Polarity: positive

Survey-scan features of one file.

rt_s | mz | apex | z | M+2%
328 | 227.200 | 2.4e5 | - | -
328 | 213.983 | 2.3e5 | - | -
328 | 257.928 | 2.2e5 | - | -
328 | 271.916 | 2.0e5 | - | -
331 | 266.244 | 1.3e6 | - | -
331 | 277.965 | 1.1e6 | - | -
331 | 316.914 | 8.8e5 | - | -
331 | 461.363 | 4.8e5 | - | -
331 | 202.078 | 4.8e5 | - | -
331 | 216.967 | 4.5e5 | - | -
331 | 191.055 | 3.6e5 | - | -
331 | 188.978 | 3.5e5 | - | -
331 | 203.971 | 3.5e5 | - | -
331 | 243.978 | 2.4e5 | - | -
331 | 208.081 | 2.3e5 | - | -
331 | 200.033 | 1.8e5 | - | -
331 | 208.943 | 1.2e5 | - | -
334 | 204.967 | 1.3e6 | - | -
334 | 224.012 | 1.2e6 | - | -
334 | 203.983 | 9.3e5 | - | -
334 | 332.978 | 8.4e5 | - | -
334 | 284.911 | 6.9e5 | - | -
334 | 158.961 | 6.0e5 | - | -
334 | 180.990 | 4.6e5 | - | -
334 | 181.988 | 4.0e5 | - | -
334 | 145.367 | 4.0e5 | - | -
334 | 186.058 | 4.0e5 | - | -
334 | 269.247 | 3.8e5 | - | -
334 | 141.958 | 3.5e5 | - | -
334 | 332.886 | 3.5e5 | - | -
334 | 280.162 | 3.1e5 | - | -
334 | 309.937 | 2.7e5 | - | -
334 | 241.884 | 2.6e5 | - | -
334 | 242.982 | 2.5e5 | - | -
334 | 286.906 | 2.4e5 | - | -
337 | 145.366 | 1.3e6 | - | -
337 | 213.018 | 8.1e5 | - | -
337 | 235.980 | 5.0e5 | - | -
337 | 393.220 | 4.6e5 | - | -
337 | 382.869 | 4.5e5 | - | -
337 | 421.322 | 4.0e5 | - | -
337 | 244.973 | 3.2e5 | - | -
337 | 158.003 | 3.1e5 | - | -
337 | 204.087 | 3.0e5 | - | -
337 | 145.930 | 2.1e5 | - | -
337 | 294.863 | 2.0e5 | - | -
340 | 113.992 | 1.2e6 | - | -
340 | 286.881 | 1.1e6 | - | -
340 | 217.003 | 9.1e5 | - | -
340 | 113.991 | 8.6e5 | - | -
340 | 195.993 | 7.0e5 | - | -
340 | 184.961 | 5.9e5 | - | -
340 | 266.938 | 5.7e5 | - | -
340 | 325.113 | 5.5e5 | - | -
340 | 234.943 | 5.3e5 | - | -
340 | 207.985 | 5.2e5 | - | -
340 | 304.932 | 4.7e5 | - | -
340 | 229.987 | 2.9e5 | - | -
340 | 408.787 | 2.3e5 | - | -
340 | 269.211 | 1.6e5 | - | -
344 | 205.094 | 1.0e6 | - | -
344 | 167.013 | 9.0e5 | - | -
344 | 236.935 | 8.3e5 | - | -
344 | 228.991 | 3.4e5 | - | -
347 | 186.956 | 1.2e6 | - | -
347 | 113.991 | 1.2e6 | - | -
350 | 206.098 | 1.0e6 | - | -
350 | 224.023 | 7.2e5 | 2 | -
353 | 395.123 | 8.6e5 | 1 | -
353 | 102.548 | 7.7e5 | - | -
353 | 394.138 | 7.4e5 | - | -
353 | 439.555 | 5.3e5 | 2 | -
353 | 197.066 | 5.1e5 | - | -
353 | 216.539 | 4.6e5 | - | -
353 | 131.377 | 3.1e5 | - | -
356 | 188.070 | 1.1e6 | - | -
356 | 216.540 | 1.1e6 | 2 | -
356 | 421.075 | 7.1e5 | 2 | -
356 | 448.541 | 6.4e5 | 2 | -
356 | 456.546 | 4.7e5 | - | -
356 | 420.086 | 4.2e5 | - | -
356 | 222.542 | 4.0e5 | - | -
356 | 406.104 | 3.8e5 | - | -
356 | 265.085 | 3.7e5 | - | -
356 | 394.107 | 3.4e5 | - | -
356 | 295.499 | 2.7e5 | - | -
356 | 432.073 | 2.6e5 | - | -
359 | 230.060 | 1.2e6 | - | -
359 | 224.023 | 1.2e6 | 2 | -
359 | 395.125 | 1.1e6 | 1 | -
359 | 413.092 | 7.5e5 | - | -
359 | 421.585 | 6.2e5 | 2 | -
359 | 225.527 | 6.1e5 | - | -
359 | 456.042 | 4.6e5 | - | -
359 | 226.029 | 3.8e5 | - | -
359 | 140.197 | 3.2e5 | - | -
359 | 448.035 | 2.7e5 | - | -
359 | 217.539 | 2.5e5 | - | -
362 | 421.581 | 1.1e6 | 2 | -
362 | 413.098 | 1.1e6 | 2 | -
362 | 394.138 | 8.6e5 | - | -
362 | 226.525 | 8.6e5 | - | -
362 | 439.557 | 7.4e5 | 2 | -
362 | 447.035 | 6.9e5 | 2 | -
362 | 413.599 | 6.1e5 | 2 | -
362 | 448.042 | 5.5e5 | - | -
362 | 265.050 | 5.3e5 | - | -
362 | 456.040 | 5.0e5 | 2 | -
362 | 636.117 | 3.7e5 | - | -
362 | 230.059 | 3.6e5 | - | -
362 | 197.067 | 3.5e5 | - | -
362 | 319.096 | 3.4e5 | - | -
362 | 140.194 | 2.9e5 | - | -
362 | 272.000 | 2.6e5 | - | -
362 | 449.540 | 2.6e5 | - | -
362 | 446.041 | 2.5e5 | - | -
366 | 456.045 | 1.0e6 | - | -
366 | 643.599 | 9.8e5 | - | -
366 | 282.487 | 6.9e5 | - | -
366 | 244.536 | 5.7e5 | - | -
366 | 210.292 | 5.5e5 | - | -
366 | 237.054 | 5.2e5 | - | -
366 | 447.028 | 4.6e5 | 2 | -
366 | 414.099 | 4.4e5 | - | -
366 | 418.086 | 2.9e5 | - | -
366 | 441.564 | 2.7e5 | - | -
369 | 294.499 | 6.1e5 | 2 | -
369 | 202.028 | 3.3e5 | - | -
372 | 493.045 | 8.3e5 | - | -
372 | 184.985 | 8.2e5 | - | -
372 | 131.376 | 4.2e5 | - | -
372 | 432.074 | 4.2e5 | - | -
372 | 197.566 | 4.0e5 | - | -
372 | 416.110 | 3.5e5 | - | -
372 | 225.987 | 2.7e5 | - | -
372 | 167.011 | 2.4e5 | - | -
372 | 410.121 | 2.0e5 | - | -
372 | 432.561 | 1.9e5 | - | -
375 | 145.363 | 1.3e6 | - | -
375 | 336.301 | 1.1e6 | - | -
375 | 117.591 | 9.4e5 | - | -
375 | 254.949 | 7.0e5 | - | -
375 | 264.933 | 6.4e5 | - | -
375 | 419.306 | 6.0e5 | - | -
375 | 199.029 | 3.7e5 | - | -
375 | 180.990 | 2.9e5 | - | -
375 | 447.335 | 2.8e5 | - | -
375 | 184.960 | 2.6e5 | - | -
375 | 141.958 | 2.1e5 | - | -
378 | 186.981 | 8.9e5 | - | -
378 | 117.590 | 6.3e5 | - | -
378 | 213.018 | 4.6e5 | - | -
378 | 195.993 | 4.1e5 | - | -
378 | 217.002 | 3.9e5 | - | -
378 | 279.159 | 3.9e5 | - | -
378 | 207.985 | 3.7e5 | - | -
378 | 284.910 | 3.0e5 | - | -
378 | 307.083 | 2.5e5 | - | -
378 | 197.066 | 1.7e5 | - | -
381 | 304.891 | 1.3e6 | - | -
381 | 145.363 | 1.1e6 | - | -
381 | 410.123 | 7.9e5 | - | -
381 | 396.135 | 7.0e5 | - | -
381 | 304.175 | 6.3e5 | - | -
381 | 316.914 | 5.8e5 | - | -
381 | 230.982 | 5.1e5 | - | -
381 | 291.951 | 4.1e5 | - | -
381 | 307.096 | 3.8e5 | - | -
381 | 266.243 | 3.6e5 | - | -
381 | 258.886 | 3.4e5 | - | -
381 | 255.232 | 3.3e5 | - | -
381 | 332.886 | 2.7e5 | - | -
381 | 293.855 | 2.4e5 | - | -
381 | 216.967 | 2.2e5 | - | -
384 | 354.079 | 1.2e6 | - | -
384 | 224.012 | 9.8e5 | - | -
384 | 286.881 | 8.4e5 | - | -
384 | 235.980 | 6.6e5 | - | -
384 | 201.976 | 5.3e5 | - | -
384 | 182.983 | 4.8e5 | - | -
384 | 186.058 | 3.8e5 | - | -
384 | 181.988 | 3.5e5 | - | -
384 | 392.288 | 3.4e5 | - | -
384 | 158.003 | 3.3e5 | - | -
384 | 202.951 | 3.0e5 | - | -
384 | 271.964 | 2.8e5 | - | -
384 | 242.982 | 2.7e5 | - | -
384 | 171.993 | 2.5e5 | - | -
384 | 202.078 | 2.3e5 | - | -
384 | 325.937 | 2.1e5 | - | -
384 | 209.658 | 1.8e5 | - | -
384 | 113.964 | 1.8e5 | - | -
384 | 244.998 | 1.7e5 | - | -
384 | 223.673 | 1.4e5 | - | -
388 | 226.012 | 1.1e6 | - | -
388 | 204.967 | 9.6e5 | - | -
388 | 167.013 | 8.6e5 | - | -
388 | 228.007 | 5.4e5 | - | -
388 | 393.220 | 4.8e5 | - | -
388 | 332.978 | 4.7e5 | - | -
388 | 207.985 | 3.7e5 | - | -
388 | 118.470 | 3.7e5 | - | -
388 | 266.938 | 3.6e5 | - | -
388 | 244.973 | 3.2e5 | - | -
388 | 253.965 | 2.5e5 | - | -
388 | 303.004 | 2.3e5 | - | -
388 | 320.874 | 2.1e5 | - | -
388 | 228.980 | 2.1e5 | - | -
388 | 145.930 | 2.0e5 | - | -
388 | 228.967 | 1.9e5 | - | -
388 | 238.943 | 1.8e5 | - | -
388 | 271.916 | 1.6e5 | - | -
388 | 217.955 | 1.6e5 | - | -
391 | 266.244 | 1.3e6 | - | -
391 | 448.350 | 1.3e6 | - | -
391 | 158.961 | 1.0e6 | - | -
391 | 306.892 | 8.4e5 | - | -
391 | 213.018 | 6.6e5 | - | -
391 | 304.175 | 5.5e5 | - | -
391 | 237.938 | 4.9e5 | - | -
391 | 234.943 | 4.6e5 | - | -
391 | 195.993 | 4.1e5 | - | -
391 | 180.990 | 4.1e5 | - | -
391 | 434.335 | 3.2e5 | - | -
391 | 118.469 | 3.1e5 | - | -
391 | 172.977 | 2.9e5 | - | -
391 | 384.869 | 2.7e5 | - | -
391 | 241.216 | 2.7e5 | - | -
391 | 188.978 | 2.6e5 | - | -
391 | 183.986 | 2.5e5 | - | -
391 | 300.290 | 2.0e5 | - | -
391 | 100.656 | 1.8e5 | - | -
394 | 145.362 | 1.2e6 | - | -
394 | 169.977 | 1.2e6 | - | -
394 | 228.983 | 7.7e5 | - | -
394 | 316.914 | 6.7e5 | - | -
394 | 279.909 | 3.8e5 | - | -
394 | 209.661 | 3.7e5 | - | -
394 | 200.996 | 3.0e5 | - | -
394 | 408.787 | 2.6e5 | - | -
394 | 180.087 | 2.0e5 | - | -
394 | 238.928 | 1.9e5 | - | -
397 | 391.284 | 1.3e6 | - | -
397 | 217.003 | 9.4e5 | - | -
397 | 113.991 | 9.0e5 | - | -
397 | 200.991 | 6.0e5 | - | -
397 | 167.012 | 4.6e5 | - | -
397 | 181.988 | 4.0e5 | - | -
397 | 196.017 | 3.9e5 | - | -
397 | 204.087 | 3.0e5 | - | -
397 | 225.996 | 3.0e5 | - | -
397 | 439.221 | 3.0e5 | - | -
397 | 232.967 | 2.9e5 | - | -
397 | 200.990 | 2.9e5 | - | -
397 | 195.993 | 2.8e5 | - | -
397 | 425.222 | 2.8e5 | - | -
397 | 272.258 | 2.7e5 | - | -
397 | 154.989 | 2.4e5 | - | -
397 | 163.060 | 1.8e5 | - | -
397 | 200.033 | 1.7e5 | - | -
400 | 186.980 | 1.2e6 | - | -
400 | 331.885 | 5.9e5 | - | -
400 | 184.961 | 4.9e5 | - | -
400 | 158.003 | 4.3e5 | - | -
400 | 198.097 | 4.2e5 | - | -
400 | 141.958 | 4.0e5 | - | -
400 | 238.935 | 4.0e5 | - | -
400 | 200.972 | 3.2e5 | - | -
400 | 213.983 | 2.9e5 | - | -
400 | 214.090 | 2.7e5 | - | -
400 | 327.908 | 2.5e5 | - | -
400 | 257.928 | 2.3e5 | - | -
400 | 201.975 | 2.3e5 | - | -
400 | 269.247 | 2.2e5 | - | -
400 | 279.988 | 2.2e5 | - | -
400 | 286.921 | 2.1e5 | - | -
400 | 139.774 | 2.0e5 | - | -
400 | 139.988 | 1.8e5 | - | -
400 | 227.986 | 1.5e5 | - | -
400 | 151.942 | 1.5e5 | - | -
403 | 195.993 | 5.6e5 | - | -
403 | 226.011 | 4.4e5 | - | -
403 | 466.249 | 4.2e5 | - | -
403 | 232.980 | 4.2e5 | - | -
403 | 172.977 | 3.8e5 | - | -
403 | 204.966 | 3.6e5 | - | -
403 | 245.993 | 3.5e5 | - | -
403 | 353.866 | 3.2e5 | - | -
403 | 199.989 | 2.9e5 | - | -
403 | 494.812 | 2.7e5 | - | -
403 | 432.812 | 2.5e5 | - | -
403 | 218.011 | 2.4e5 | - | -
403 | 286.906 | 2.3e5 | - | -
403 | 204.965 | 1.9e5 | - | -
403 | 341.128 | 1.7e5 | - | -
406 | 199.986 | 1.2e6 | - | -
406 | 186.981 | 1.2e6 | - | -
406 | 230.982 | 1.0e6 | - | -
406 | 204.967 | 9.9e5 | - | -
406 | 186.954 | 9.9e5 | - | -
406 | 197.993 | 7.5e5 | - | -
406 | 203.983 | 6.5e5 | - | -
406 | 258.887 | 6.2e5 | - | -
406 | 235.980 | 5.5e5 | - | -
406 | 403.809 | 4.9e5 | - | -
406 | 382.869 | 4.7e5 | - | -
406 | 461.363 | 4.3e5 | - | -
406 | 239.225 | 4.1e5 | - | -
406 | 283.263 | 3.8e5 | - | -
406 | 241.884 | 3.8e5 | - | -
406 | 328.064 | 3.8e5 | - | -
406 | 277.964 | 3.6e5 | - | -
406 | 238.928 | 3.0e5 | - | -
406 | 228.980 | 2.9e5 | - | -
406 | 243.978 | 2.8e5 | - | -
406 | 308.900 | 2.3e5 | - | -
406 | 398.085 | 2.2e5 | - | -
406 | 253.965 | 2.1e5 | - | -
406 | 223.677 | 2.1e5 | - | -
406 | 249.957 | 2.0e5 | - | -
406 | 171.992 | 1.6e5 | - | -
410 | 169.977 | 1.3e6 | - | -
410 | 113.992 | 1.3e6 | - | -
410 | 227.980 | 1.2e6 | - | -
410 | 182.985 | 1.0e6 | - | -
410 | 438.218 | 9.8e5 | - | -
410 | 316.914 | 7.8e5 | - | -
410 | 213.018 | 6.4e5 | - | -
410 | 332.978 | 6.1e5 | - | -
410 | 236.935 | 6.0e5 | - | -
410 | 207.985 | 5.6e5 | - | -
410 | 237.938 | 5.6e5 | - | -
410 | 449.814 | 4.5e5 | - | -
410 | 158.002 | 3.6e5 | - | -
410 | 224.988 | 2.8e5 | - | -
410 | 210.061 | 2.7e5 | - | -
410 | 427.378 | 2.6e5 | - | -
410 | 325.113 | 2.5e5 | - | -
410 | 266.242 | 2.4e5 | - | -
410 | 243.002 | 2.4e5 | - | -
410 | 208.081 | 2.2e5 | - | -
413 | 228.007 | 6.3e5 | - | -
413 | 187.960 | 4.9e5 | - | -
413 | 314.916 | 4.2e5 | - | -
413 | 224.011 | 4.2e5 | - | -
413 | 203.971 | 3.2e5 | - | -
413 | 191.055 | 2.6e5 | - | -
413 | 154.990 | 2.5e5 | - | -
413 | 211.004 | 2.4e5 | - | -
413 | 100.655 | 2.1e5 | - | -
413 | 202.987 | 1.8e5 | - | -
413 | 176.013 | 1.7e5 | - | -
413 | 227.986 | 1.6e5 | - | -
416 | 278.090 | 1.3e6 | - | -
416 | 367.150 | 7.2e5 | - | -
416 | 572.176 | 5.5e5 | - | -
416 | 216.967 | 3.4e5 | - | -
416 | 371.145 | 2.7e5 | - | -
419 | 290.573 | 5.6e5 | - | -
419 | 154.990 | 4.8e5 | - | -
419 | 158.961 | 4.4e5 | - | -
419 | 205.097 | 4.4e5 | - | -
419 | 186.058 | 3.5e5 | - | -
419 | 215.983 | 2.3e5 | - | -
419 | 245.993 | 2.3e5 | - | -
422 | 304.891 | 1.2e6 | - | -
422 | 236.937 | 6.7e5 | - | -
422 | 200.972 | 4.2e5 | - | -
422 | 158.002 | 3.3e5 | - | -
422 | 188.979 | 2.4e5 | - | -
422 | 199.975 | 2.1e5 | - | -
422 | 215.007 | 1.8e5 | - | -
422 | 188.960 | 1.7e5 | - | -
425 | 433.331 | 9.2e5 | - | -
425 | 158.961 | 7.7e5 | - | -
425 | 237.939 | 4.2e5 | - | -
425 | 183.988 | 3.6e5 | - | -
425 | 308.887 | 3.6e5 | - | -
425 | 229.987 | 2.9e5 | - | -
425 | 163.060 | 2.7e5 | - | -
425 | 328.915 | 2.4e5 | - | -
425 | 410.186 | 2.0e5 | - | -
425 | 257.968 | 1.7e5 | - | -
429 | 145.360 | 9.4e5 | - | -
429 | 339.068 | 8.3e5 | - | -
429 | 397.191 | 7.7e5 | - | -
429 | 201.976 | 6.0e5 | - | -
429 | 318.118 | 5.9e5 | - | -
429 | 279.159 | 5.4e5 | - | -
429 | 234.943 | 4.5e5 | - | -
429 | 180.990 | 4.4e5 | - | -
429 | 301.888 | 4.3e5 | - | -
429 | 145.360 | 4.3e5 | - | -
429 | 158.003 | 4.2e5 | - | -
429 | 196.017 | 3.5e5 | - | -
429 | 320.874 | 2.8e5 | - | -
429 | 241.884 | 2.5e5 | - | -
429 | 236.149 | 2.0e5 | - | -
429 | 325.937 | 1.7e5 | - | -
432 | 113.992 | 1.2e6 | - | -
